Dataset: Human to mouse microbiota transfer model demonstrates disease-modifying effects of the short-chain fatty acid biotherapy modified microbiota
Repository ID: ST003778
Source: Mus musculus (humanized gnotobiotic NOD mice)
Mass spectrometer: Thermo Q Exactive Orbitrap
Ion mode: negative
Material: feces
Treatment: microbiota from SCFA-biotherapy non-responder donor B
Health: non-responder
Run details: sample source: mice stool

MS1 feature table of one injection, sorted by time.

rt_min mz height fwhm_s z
7.66 289.1656 2.6e6 12 -
7.66 263.1295 2.6e6 6 -
7.66 155.0350 2.6e6 12 -
7.66 381.2278 2.6e6 6 -
7.66 237.0780 2.6e6 7 -
7.66 324.6343 2.6e6 15 -
7.66 141.0193 2.6e6 10 -
7.66 357.2141 2.6e6 5 -
7.66 183.0773 2.6e6 8 -
7.66 421.1598 2.5e6 8 -
7.66 296.1135 2.5e6 8 -
7.66 309.0977 2.5e6 7 -
7.66 280.0593 2.5e6 5 -
7.66 235.0817 2.5e6 10 -
7.66 292.0835 2.5e6 7 -
7.66 203.0835 2.5e6 7 -
7.66 289.1282 2.5e6 10 -
7.66 360.1089 2.4e6 14 -
7.66 366.1187 2.4e6 9 -
7.66 212.0925 2.4e6 6 -
7.66 223.1087 2.4e6 7 -
7.66 327.2174 2.3e6 6 -
7.66 371.0976 2.3e6 9 -
7.66 145.0505 2.3e6 13 -
7.66 330.2034 2.3e6 5 -
7.66 167.0711 2.3e6 5 -
7.66 247.0823 2.3e6 15 -
7.66 244.6152 2.3e6 9 -
7.66 283.0819 2.3e6 10 -
7.66 322.0932 2.3e6 7 -
7.66 411.2376 2.2e6 6 -
7.66 349.0929 2.2e6 9 -
7.66 449.1079 2.2e6 7 -
7.66 162.0231 2.2e6 5 -
7.66 301.0928 2.2e6 10 -
7.66 153.0557 2.2e6 8 -
7.66 385.1134 2.2e6 7 -
7.66 315.1426 2.2e6 7 -
7.66 328.1030 2.2e6 5 -
7.66 345.1184 2.2e6 10 -
7.66 235.0612 2.2e6 7 -
7.66 409.2227 2.1e6 8 -
7.66 326.1243 2.1e6 8 -
7.66 241.1189 2.1e6 6 -
7.66 300.1085 2.1e6 8 -
7.66 410.2296 2.1e6 5 -
7.66 389.1246 2.1e6 12 -
7.66 154.0510 2.1e6 5 -
7.66 192.0665 2.0e6 7 -
7.66 261.0876 2.0e6 6 -
7.66 343.1764 1.9e6 8 -
7.66 279.1353 1.9e6 6 -
7.66 207.0667 1.9e6 5 -
7.66 327.0997 1.9e6 5 -
7.66 320.1142 1.9e6 9 -
7.66 284.1126 1.9e6 7 -
7.66 265.1445 1.9e6 7 -
7.66 215.0927 1.8e6 6 -
7.66 202.0180 1.7e6 11 -
7.66 393.1669 1.7e6 7 -
7.66 329.0865 1.7e6 13 -
7.66 171.0662 1.7e6 9 -
7.66 331.1507 1.7e6 5 -
7.66 211.0810 1.7e6 9 -
7.66 357.0828 1.7e6 8 -
7.66 137.0243 1.7e6 14 -
7.66 499.1991 1.6e6 8 -
7.66 157.0505 1.6e6 11 -
7.66 380.1821 1.5e6 8 -
7.66 120.0124 1.5e6 5 -
7.66 246.0441 1.5e6 8 -
7.66 197.0820 1.5e6 7 -
7.66 317.0869 1.4e6 10 -
7.66 345.0982 1.4e6 12 -
7.66 338.0896 1.3e6 10 -
7.67 342.2650 3.2e6 7 -
7.67 213.0768 3.1e6 10 -
7.67 222.0893 3.1e6 19 -
7.67 256.0822 2.9e6 7 -
7.67 188.0353 2.9e6 9 -
7.67 128.0352 2.9e6 10 -
7.67 225.0405 2.9e6 8 -
7.67 238.0719 2.7e6 8 -
7.67 151.0513 2.7e6 3 -
7.67 302.1721 2.7e6 6 -
7.67 349.2018 2.7e6 6 -
7.67 336.1085 2.6e6 8 -
7.67 260.1137 2.6e6 9 -
7.67 427.1291 2.5e6 5 -
7.67 165.0667 2.5e6 4 -
7.67 188.0927 2.4e6 39 -
7.67 159.0298 2.3e6 8 -
7.67 365.1348 2.3e6 9 -
7.67 352.1038 2.3e6 7 -
7.67 266.0672 2.3e6 9 -
7.67 154.0623 2.2e6 7 -
7.67 339.1557 2.2e6 9 -
7.67 340.1040 2.1e6 10 -
7.67 547.2769 2.1e6 4 -
7.67 236.0567 2.0e6 9 -
7.67 581.2782 2.0e6 11 -
7.67 266.1268 2.0e6 5 -
7.67 226.1084 2.0e6 6 -
7.67 194.0459 2.0e6 5 -
7.67 182.0459 1.9e6 8 -
7.67 255.0874 1.9e6 9 -
7.67 209.0821 1.9e6 10 -
7.67 266.1033 1.8e6 12 -
7.67 299.1495 1.8e6 6 -
7.67 246.0986 1.7e6 7 -
7.67 231.0874 1.7e6 6 -
7.67 259.1301 1.7e6 6 -
7.67 293.0676 1.6e6 10 -
7.67 89.0243 1.6e6 8 -
7.67 229.1449 1.5e6 6 -
7.67 150.0559 1.5e6 8 -
7.67 401.2178 1.4e6 9 -
7.67 228.0510 1.4e6 7 -
7.67 356.1831 1.4e6 12 -
7.67 350.1718 1.3e6 8 -
7.67 382.1496 1.1e6 8 -
7.69 246.0779 3.2e6 8 -
7.69 213.0406 3.1e6 10 -
7.69 235.0280 2.7e6 11 -
7.69 361.1615 2.5e6 5 -
7.69 161.0455 2.4e6 12 -
7.69 101.0243 2.3e6 7 -
7.69 197.0930 2.2e6 11 -
7.69 255.0515 2.0e6 11 -
7.69 245.1144 2.0e6 5 -
7.69 208.0615 1.9e6 11 -
7.69 383.0985 1.8e6 10 -
7.69 377.1358 1.7e6 10 -
7.69 316.0827 1.7e6 8 -
7.69 189.0768 1.6e6 7 -
7.69 217.1081 1.6e6 13 -
7.70 299.0768 2.6e6 11 -
7.70 320.1348 2.2e6 9 -
7.70 183.0298 2.0e6 13 -
7.70 94.0297 1.5e6 6 -
7.72 175.0610 2.8e6 9 -
7.72 171.0298 2.6e6 14 -
7.72 179.0018 2.6e6 11 -
7.72 138.0560 2.6e6 14 -
7.72 349.0232 2.3e6 9 -
7.72 144.0665 1.8e6 13 -
7.72 221.0125 1.6e6 9 -
7.72 247.1186 1.3e6 7 -
7.72 219.1236 1.1e6 17 -
7.73 178.0258 1.2e6 5 -
7.73 306.1571 1.1e6 7 -
7.73 219.0791 1.0e6 22 -
7.73 246.1344 7.8e5 5 -
7.75 277.0714 2.4e6 14 -
7.75 332.0445 1.6e6 9 -
7.75 579.1345 1.4e6 21 -
7.75 217.0354 1.2e6 7 -
7.75 364.1624 9.8e5 14 -
7.75 259.0457 9.1e5 9 -
7.75 210.9918 7.0e5 6 -
7.76 289.0640 2.4e6 15 -
7.76 384.1295 5.6e5 16 -
7.78 280.2362 1.1e6 102 -
7.78 282.2518 6.9e5 64 -
7.78 212.9896 5.9e5 5 -
7.78 509.2178 5.8e5 5 -
7.79 414.1399 8.4e5 20 -
7.79 265.1074 6.9e5 8 -
7.79 164.0715 6.6e5 22 -
7.79 111.0450 6.0e5 25 -
7.79 415.1229 5.5e5 5 -
7.79 395.1364 5.3e5 5 -
7.79 513.3278 4.2e5 7 -
7.81 249.0876 1.7e6 13 -
7.81 190.0179 1.4e6 10 -
7.81 367.1608 5.4e5 5 -
7.81 437.1564 4.0e5 22 -
7.82 256.0939 2.0e6 13 -
7.82 491.1248 1.3e6 13 -
7.82 191.0825 5.4e5 13 -
7.82 320.1140 4.6e5 10 -
7.82 140.0353 4.1e5 12 -
7.84 387.1288 7.7e5 12 -
7.84 207.0771 7.1e5 12 -
7.84 321.0283 5.6e5 10 -
7.84 257.0784 5.1e5 13 -
7.84 137.0356 3.4e5 8 -
7.85 165.0315 5.9e5 8 -
7.85 435.1766 4.9e5 13 -
7.85 292.1184 4.8e5 7 -
7.87 129.0556 1.9e6 24 -
7.87 218.0126 8.5e5 12 -
7.87 417.0813 7.6e5 15 -
7.87 184.0436 5.4e5 14 -
7.87 219.0884 5.1e5 5 -
7.87 283.0468 4.9e5 13 -
7.87 168.0778 4.1e5 6 -
7.88 261.0982 8.0e5 60 -
7.88 301.1073 3.6e5 7 -
7.90 241.2173 1.4e6 103 -
